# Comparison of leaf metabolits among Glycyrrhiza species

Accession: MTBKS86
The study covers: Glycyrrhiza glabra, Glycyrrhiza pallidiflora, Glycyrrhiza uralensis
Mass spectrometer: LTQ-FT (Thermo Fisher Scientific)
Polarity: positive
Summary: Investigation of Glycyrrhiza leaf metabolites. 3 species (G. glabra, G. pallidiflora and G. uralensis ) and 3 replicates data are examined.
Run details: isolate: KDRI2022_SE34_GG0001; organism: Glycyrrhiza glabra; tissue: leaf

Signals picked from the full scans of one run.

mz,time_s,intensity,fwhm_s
374.108,1200,3.2e4,7
595.145,1203,8.0e4,18
379.064,1203,3.9e4,21
377.042,1203,3.3e4,27
235.181,1211,8.1e4,4
629.172,1211,5.4e4,18
380.032,1211,4.4e4,10
651.154,1211,2.7e4,17
374.108,1217,3.4e4,7
235.181,1218,8.7e4,13
235.181,1227,8.3e4,14
390.103,1228,4.0e4,20
395.059,1231,6.6e4,20
380.032,1232,4.6e4,41
235.181,1237,8.2e4,24
309.998,1237,4.3e4,18
235.181,1239,7.7e4,6
323.110,1239,2.4e4,7
595.145,1241,5.2e4,24
406.164,1244,4.7e4,14
505.218,1245,6.7e4,6
577.144,1246,2.5e4,10
410.186,1248,4.4e4,13
246.120,1248,3.7e4,14
453.295,1248,3.4e4,6
601.261,1248,3.3e4,10
441.224,1248,3.0e4,7
555.219,1248,2.4e4,11
246.122,1249,3.5e4,11
651.224,1249,2.6e4,11
607.265,1249,2.5e4,23
206.098,1252,5.0e4,14
632.251,1253,4.5e4,13
609.272,1253,3.9e4,478
811.257,1255,5.4e4,13
246.125,1255,4.5e4,10
829.268,1255,3.7e4,9
573.244,1256,4.4e4,9
657.230,1256,2.5e4,13
1087.300,1258,1.1e5,10
